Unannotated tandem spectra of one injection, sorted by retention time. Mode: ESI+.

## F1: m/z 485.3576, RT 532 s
- +++ [>33%]: 485.3646
- ++ [8-33%]: 470.2795
- + [<8%]: 129.9907	158.9671	226.9501	413.2474

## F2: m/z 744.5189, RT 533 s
- +++ [>33%]: 476.2756	744.5174
- ++ [8-33%]: 184.0735	477.2767	603.5376
- + [<8%]: 109.0989	183.9989	184.0355	200.9509	327.2232	333.2303	468.3175	476.1834	478.2363	478.2751	604.5358

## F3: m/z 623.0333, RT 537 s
- +++ [>33%]: 477.9922	540.0065	558.0196	623.0292
- ++ [8-33%]: 226.9551	289.9457	331.9561	351.9438	373.9612	393.9696	395.9604	413.9759	415.9630	455.9812	475.9928	494.2714	510.2519	540.9886	621.4550	621.5157
- + [<8%]: 125.9880	354.9361

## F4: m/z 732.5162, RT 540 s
- +++ [>33%]: 454.2907	476.2749	732.5139
- ++ [8-33%]: 184.0733	477.2770
- + [<8%]: 379.2634	414.3051	436.2862	452.2827	455.2935	476.1359	478.2839

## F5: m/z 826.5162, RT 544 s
- +++ [>33%]: 476.2757	758.5324	759.5402
- ++ [8-33%]: 477.2792	760.5389
- + [<8%]: 184.0727	526.2512	761.5210	824.5115	826.5270

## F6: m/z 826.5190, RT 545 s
- +++ [>33%]: 476.2758	758.5319	759.5284
- ++ [8-33%]: 477.2751	760.5313	824.5016
- + [<8%]: 477.1541	478.2711	526.2493	527.2678	758.2921	759.4174	761.5222	822.4979	823.4797

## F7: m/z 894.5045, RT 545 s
- +++ [>33%]: 476.2707	758.5269	759.5312
- ++ [8-33%]: 477.2584	760.5405
- + [<8%]: 166.0421	476.1383	476.1668	476.1915	477.1686	478.2735	617.4412	710.3625	758.3865	759.3175	760.4478	761.5224	822.4827	824.4744	824.5162	825.5098	827.4678

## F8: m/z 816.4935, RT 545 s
- +++ [>33%]: 184.0724	476.2711	758.5314	759.5320
- ++ [8-33%]: 148.0038	477.2738	486.2680	760.5389	816.4846
- + [<8%]: 120.9673	183.9882	478.2421	478.2846	486.2024	487.2474	504.2682	748.5422	750.5865	758.2818	760.4709	784.4562	784.5084

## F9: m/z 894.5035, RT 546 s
- +++ [>33%]: 476.2715	758.5237	759.5286
- ++ [8-33%]: 477.2474	758.4277	759.4596	760.5399	824.4828
- + [<8%]: 263.1219	460.2841	461.2810	526.2525	738.5225	756.5169	758.3466	759.0667	759.3508	760.4484	825.5002	826.5076	829.4823	891.7056

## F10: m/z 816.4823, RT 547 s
- +++ [>33%]: 184.0722	476.2671	486.2640	758.5213	759.5415
- ++ [8-33%]: 148.0015	158.9588	185.0801	361.2484	477.2747	478.2823	487.2758	504.2851	659.4995	678.5458	760.4871	760.5381	784.5129	816.4865
- + [<8%]: 211.0927	660.5123	748.5120

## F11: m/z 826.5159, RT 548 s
- +++ [>33%]: 476.2740	758.5338	759.5231
- ++ [8-33%]: 477.2760	526.2581	758.4278	760.5339	822.4951	824.4958
- + [<8%]: 184.0686	226.9426	460.2943	476.1520	478.2797	494.3026	510.2560	526.1832	527.2493	528.2460	756.5080	759.4047	823.4884

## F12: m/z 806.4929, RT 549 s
- +++ [>33%]: 184.0727	460.2805	738.4948	739.5095
- ++ [8-33%]: 146.9782	461.2724	486.2610	487.2667	510.2492	526.2581	623.4995	738.3571	740.4789	740.5278	749.4857	804.4780
- + [<8%]: 226.9470	270.9767	504.2728	625.5180	678.5200	785.4800

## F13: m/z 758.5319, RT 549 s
- +++ [>33%]: 184.0713	476.2729	758.5330
- ++ [8-33%]: 477.2787
- + [<8%]: 146.9753	185.0749	478.2869	756.5267

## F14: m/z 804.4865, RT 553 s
- +++ [>33%]: 526.2620	804.4750
- ++ [8-33%]: 146.9818	148.0039	184.0712	486.2654	510.2631	527.2578	738.5040
- + [<8%]: 319.2231	460.2689	486.2250	487.2553	487.2865	511.2532	512.2419	526.1785	528.2645	623.4869	660.4922	739.4852	801.5605

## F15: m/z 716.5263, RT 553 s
- +++ [>33%]: 339.2669	414.2968	415.3071	436.2777	716.5185
- ++ [8-33%]: 135.1134	149.1305	161.1316	175.1450	201.1626	211.1468	215.1773	229.1617	238.1450	278.1750	321.2603	322.2572	340.2688	341.2826	416.3104	437.2822	438.2930

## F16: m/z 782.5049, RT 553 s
- +++ [>33%]: 148.0023	184.0710	486.2654
- ++ [8-33%]: 146.9793	487.2666	488.2743	504.2783
- + [<8%]: 125.0036	185.0760	464.2847	486.1322	486.1800	487.2036	489.2567	505.2482	505.2802	522.2625	597.4620	599.4957	723.4966	764.4920	782.5004

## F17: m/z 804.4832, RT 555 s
- +++ [>33%]: 526.2571	804.4833
- ++ [8-33%]: 184.0710	510.2647	527.2548
- + [<8%]: 146.9809	148.0110	237.1491	251.1267	319.2174	337.2221	419.3174	467.2921	486.2394	486.2766	487.2751	528.2526	601.4921	623.4871	738.4612	739.4875	751.1142

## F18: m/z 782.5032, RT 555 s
- +++ [>33%]: 148.0019	184.0711	486.2612
- ++ [8-33%]: 146.9738	487.2656	488.2635
- + [<8%]: 95.0838	146.9444	149.0056	149.9864	185.0722	489.2582	504.2725	505.2489	505.2887	522.2858	576.4922	577.5085	597.4988	599.4833	780.4677	780.5208

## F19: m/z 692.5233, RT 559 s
- +++ [>33%]: 438.2975	692.5255
- ++ [8-33%]: 439.2977
- + [<8%]: 223.0952	440.3045	689.4967

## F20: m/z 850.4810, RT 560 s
- +++ [>33%]: 460.2839	714.5073	715.5059
- ++ [8-33%]: 232.9088	461.2856	716.5127
- + [<8%]: 146.9822	164.9281	184.0709	243.0941	300.8971	371.0953	462.2956	714.3300	716.4577	723.4912	780.4857	781.4559	782.5789	847.6038	848.5627	848.6663

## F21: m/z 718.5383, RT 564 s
- +++ [>33%]: 438.2951	718.5361
- ++ [8-33%]: 439.2982
- + [<8%]: 440.3050

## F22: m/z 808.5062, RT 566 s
- +++ [>33%]: 460.2796	740.5192	741.5278
- ++ [8-33%]: 461.2864	742.5202
- + [<8%]: 146.9821	147.9992	184.0686	460.1140	462.2930	486.2339	486.2815	487.2694	510.2502	526.2599	527.2352	623.5092	740.3092	741.3561	743.5321	804.4755	805.4849

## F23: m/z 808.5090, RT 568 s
- +++ [>33%]: 460.2811	740.5218	741.5144
- ++ [8-33%]: 146.9805	461.2863	486.2658	526.2576	742.5234	804.4716
- + [<8%]: 135.0004	184.0621	460.1716	527.2730	528.2717	560.5016	740.3210	740.3625	741.3389	751.5273	805.4924	806.4798	806.5292

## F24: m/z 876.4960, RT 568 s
- +++ [>33%]: 460.2780	740.5178	741.5225
- ++ [8-33%]: 460.1928	461.2649	461.2855	740.4493	742.5358
- + [<8%]: 142.9394	146.9775	200.9537	216.9177	476.2700	605.5335	740.1233	740.3627	743.5547	804.4611	805.4711	810.6108	822.4597	874.6653

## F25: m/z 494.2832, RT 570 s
- +++ [>33%]: 494.2857
- ++ [8-33%]: 492.2733
- + [<8%]: 128.0626	205.1544	268.2972	270.2670	426.3004	448.3036	492.2368	492.3089

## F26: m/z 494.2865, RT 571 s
- +++ [>33%]: 494.2810
- + [<8%]: 119.9995	221.0507	270.3155	492.2711

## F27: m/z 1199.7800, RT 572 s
- +++ [>33%]: 1199.7850
- ++ [8-33%]: 1197.7188
- + [<8%]: 226.9564	362.9167	471.2310	806.4662	1197.2200

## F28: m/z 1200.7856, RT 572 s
- +++ [>33%]: 1200.7850
- + [<8%]: 135.0037	226.9519	477.3062	648.8978	728.5164	921.5599

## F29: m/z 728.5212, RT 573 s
- +++ [>33%]: 460.2763	728.5140
- ++ [8-33%]: 461.2831
- + [<8%]: 158.9601	163.1102	301.2198	325.2100	327.2111	328.1850	328.2117	452.3221	460.1871	461.1925	462.2767	541.4455	542.4398	543.4769	666.4923	667.4868	686.4395	725.5416

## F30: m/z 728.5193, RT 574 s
- +++ [>33%]: 460.2763	728.5264
- ++ [8-33%]: 461.2800
- + [<8%]: 325.2185	327.2227	462.2830

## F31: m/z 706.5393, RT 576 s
- +++ [>33%]: 184.0726	438.2995	439.3040	706.5397
- ++ [8-33%]: 226.9534	438.2093	510.2851	574.5013	704.5389
- + [<8%]: 164.9242	185.0736	210.0528	221.1190	291.2293	305.2070	309.2047	456.2668	461.2748	510.2473	562.5220	563.5129	564.4823

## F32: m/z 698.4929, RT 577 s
- +++ [>33%]: 494.2835	562.5179	563.5202
- ++ [8-33%]: 341.2867	414.2969	645.3638	646.3479
- + [<8%]: 158.9652	164.9149	228.1412	250.1408	339.2431	341.2645	415.2869	416.3087	460.2695	495.2896	496.2892	560.5113	561.4836	564.5174	574.5231

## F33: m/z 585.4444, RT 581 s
- +++ [>33%]: 585.4474
- ++ [8-33%]: 135.0045	175.0326	529.3891
- + [<8%]: 200.9428	226.9410	244.9768	271.9986	279.1564	301.1303	346.2800	530.3878	567.4171	582.3813

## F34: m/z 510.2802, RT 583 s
- +++ [>33%]: 510.2848
- + [<8%]: 110.0803	110.9857	132.9870	253.2728	260.0876	508.3176	508.5654

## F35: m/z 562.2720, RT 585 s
- +++ [>33%]: 494.2804
- ++ [8-33%]: 158.9655	492.2637	495.2880	559.4645	559.5124	560.4941
- + [<8%]: 176.0677	200.9541	216.9401	379.2842	476.2528	494.2077	559.1000	559.3500	559.4054

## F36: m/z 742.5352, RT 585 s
- +++ [>33%]: 460.2792	742.5314
- ++ [8-33%]: 461.2785
- + [<8%]: 200.9526	458.2702	460.1373	461.2173	462.2862	494.2711	672.6237	673.6282	740.5151

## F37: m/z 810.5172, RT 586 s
- +++ [>33%]: 460.2799	742.5388	743.5405
- ++ [8-33%]: 461.2758	744.5360
- + [<8%]: 146.9810	148.0022	184.0697	460.1938	510.2505	672.6333	745.5535	807.4858

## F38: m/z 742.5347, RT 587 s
- +++ [>33%]: 460.2775	742.5346
- ++ [8-33%]: 461.2819
- + [<8%]: 460.1622	462.2894

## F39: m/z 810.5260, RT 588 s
- +++ [>33%]: 460.2756	742.5356	743.5380
- ++ [8-33%]: 461.2793	744.5423
- + [<8%]: 460.1848	462.2910	743.3628	745.5516

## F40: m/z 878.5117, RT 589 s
- +++ [>33%]: 460.2762	742.5332	743.5383
- ++ [8-33%]: 461.2815	744.5386
- + [<8%]: 462.2977	742.3409	742.3994	743.3610	743.3923	744.4657	745.5398	876.6422	876.6925

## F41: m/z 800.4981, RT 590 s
- +++ [>33%]: 460.2821	742.5362	743.5435
- ++ [8-33%]: 461.2807	526.2614	744.5405	800.5019
- + [<8%]: 148.0125	226.9341	231.1532	288.1989	307.1981	453.1944	460.1989	461.1653	462.2452	520.2786	716.5085	744.4649	745.5377	798.6444

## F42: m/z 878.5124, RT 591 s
- +++ [>33%]: 460.2771	742.5358	743.5357
- ++ [8-33%]: 461.2791	744.5475
- + [<8%]: 213.1355	462.2757	742.3708	743.4448	745.5560

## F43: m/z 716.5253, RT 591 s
- +++ [>33%]: 438.2961	460.2782
- ++ [8-33%]: 461.2864	716.5223
- + [<8%]: 438.1876	439.3052	462.2840

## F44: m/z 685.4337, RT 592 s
- +++ [>33%]: 685.4330

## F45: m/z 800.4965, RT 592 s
- +++ [>33%]: 460.2755	742.5320	743.5368
- ++ [8-33%]: 461.2785	526.2598	743.4469	744.5446	800.4905
- + [<8%]: 134.9994	140.0862	147.9992	460.1601	462.2755	462.3046	488.2962	520.2294	526.1092	685.4338	742.3591	743.3191	744.5085	745.5201

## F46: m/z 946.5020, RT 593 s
- +++ [>33%]: 742.5348	743.5428
- ++ [8-33%]: 216.9230	460.2662	744.5539	745.5326
- + [<8%]: 218.9220	226.9501	278.1919	281.2204	282.1962	283.2276	284.2008	288.2343	685.4464	686.4598	740.4682	742.3668	743.4469	807.5004	810.5273	879.5280

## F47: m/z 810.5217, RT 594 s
- +++ [>33%]: 460.2783	742.5322	743.5395
- ++ [8-33%]: 461.2853	685.4344	686.4361	743.4398	744.5431	806.4816	807.5070
- + [<8%]: 146.9818	150.0978	153.1331	184.0701	462.2875	526.2502	527.2680	528.2469	686.3671	687.4253	742.3358	808.5316

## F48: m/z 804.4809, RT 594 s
- +++ [>33%]: 526.2568	527.2588	804.4810
- ++ [8-33%]: 460.2733	461.2726	510.2645	742.5370	743.5136
- + [<8%]: 134.9906	146.9802	184.0769	253.1449	511.2588	528.2311	528.2690	623.4888	672.6422	685.3986	685.4355	686.4514	743.4666	744.5402

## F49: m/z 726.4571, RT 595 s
- +++ [>33%]: 685.4326	686.4360
- ++ [8-33%]: 687.4406

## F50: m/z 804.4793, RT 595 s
- +++ [>33%]: 526.2538	804.4822
- ++ [8-33%]: 460.2836	510.2622	527.2569	528.2599	742.5460	743.5417
- + [<8%]: 144.1379	146.1142	146.9772	184.0735	225.1089	461.2729	511.2619	526.1380	527.1159	529.2581	685.4424	742.4454	744.4689	744.5440

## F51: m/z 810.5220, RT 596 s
- +++ [>33%]: 460.2794	742.5292	743.5303
- ++ [8-33%]: 146.9815	461.2796	510.2636	526.2615	527.2610	528.2496	685.4369	686.4373	742.4093	744.5439	806.5057	807.4837	808.4865
- + [<8%]: 153.1345	184.0712	327.2332	461.2281	743.4102	808.5749

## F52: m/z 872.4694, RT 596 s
- +++ [>33%]: 804.4817	805.4858
- ++ [8-33%]: 213.1464	526.2583	742.5425	806.4169	806.4789	807.4821
- + [<8%]: 146.9847	213.1132	226.9509	460.2628	527.2542	743.5505	802.4786	804.2952	804.3384	805.3439	806.3229	806.5917	808.4879	870.7167

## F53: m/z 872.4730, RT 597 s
- +++ [>33%]: 804.4810	805.4764	806.4898
- ++ [8-33%]: 526.2430	527.2574	742.5244	804.3602	807.5015
- + [<8%]: 213.1421	226.9510	327.2234	460.2798	461.2867	528.2357	686.4257	743.5113	743.5503	744.5371	804.1490	805.3649	808.4631	872.4649

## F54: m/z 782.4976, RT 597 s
- +++ [>33%]: 148.0012	486.2586	526.2518	780.4903
- ++ [8-33%]: 146.9804	184.0649	216.9206	487.2588	488.2617	504.2682	527.2587	588.5273	657.4612	716.5283	717.5132
- + [<8%]: 301.2090	526.1705	551.3397	658.4749	764.4954	780.3270	780.5759

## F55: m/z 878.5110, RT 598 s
- +++ [>33%]: 460.2828	742.5330	807.4945
- ++ [8-33%]: 213.1127	213.1460	215.1248	216.9179	325.2066	327.2298	460.1905	461.2693	526.2091	526.2574	527.2358	528.2601	742.3790	742.4315	743.5391	744.5461	806.4943	808.5042	809.4814

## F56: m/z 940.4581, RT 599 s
- +++ [>33%]: 804.4792	805.4882	806.4810
- ++ [8-33%]: 526.2505	527.2631	807.4933
- + [<8%]: 216.9237	226.9309	270.9895	301.2015	325.2030	460.2801	510.2554	526.1824	527.2108	742.5324	783.4565	804.3342	805.3345	808.4993	937.6324	937.6965

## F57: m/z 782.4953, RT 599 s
- +++ [>33%]: 148.0035	486.2624	526.2561	780.4839
- ++ [8-33%]: 184.0723	487.2708	488.2625	504.2416	504.2841	527.2596	657.4818	658.4807	782.4951
- + [<8%]: 216.9214	301.2044	361.2542	486.1438	522.2787	588.5242	723.4977	764.4811	780.3645

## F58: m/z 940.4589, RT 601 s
- +++ [>33%]: 804.4808	805.4813	806.4931
- ++ [8-33%]: 226.9527	526.2578	807.4566	807.5065	808.5027
- + [<8%]: 494.2904	526.1658	527.1730	527.2567	528.2468	559.7546	686.4254	742.5400	743.4706	804.2521	805.2937	806.3224	937.7182	938.7673

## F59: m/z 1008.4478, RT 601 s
- +++ [>33%]: 804.4809	805.4594	805.4891	806.4924
- ++ [8-33%]: 526.2465	807.5023
- + [<8%]: 99.0833	158.9582	216.9150	226.9361	270.0036	270.9746	527.2555	685.4515	742.4434	742.5253	743.5391	804.2372	807.3652	808.4835	872.4796	873.4982

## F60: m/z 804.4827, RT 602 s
- +++ [>33%]: 526.2556	804.4804
- ++ [8-33%]: 527.2598
- + [<8%]: 226.9503	510.2062	510.2484	510.2672	526.1041	528.1988	528.2579

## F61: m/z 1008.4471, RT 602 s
- +++ [>33%]: 804.4825	805.4838	806.4885
- ++ [8-33%]: 226.9534	526.2597	807.5055
- + [<8%]: 147.1135	216.9172	270.9821	494.3015	527.2665	528.8503	742.5195	805.3406	806.3021	808.4654	808.5128	874.4814	937.7437	940.4512	942.4846	943.4782

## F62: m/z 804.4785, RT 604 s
- +++ [>33%]: 526.2528	804.4805
- ++ [8-33%]: 527.2608
- + [<8%]: 510.2608	526.0694	528.1649	528.2556

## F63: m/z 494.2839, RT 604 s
- +++ [>33%]: 494.2835
- ++ [8-33%]: 492.2751
- + [<8%]: 106.9648	222.9698	277.1374	289.0985

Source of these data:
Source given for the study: animalia
Instrument: maXis
Preparation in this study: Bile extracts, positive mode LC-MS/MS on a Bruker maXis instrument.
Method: positive mode LC-MS/MS, maXis
Material: bile
Title: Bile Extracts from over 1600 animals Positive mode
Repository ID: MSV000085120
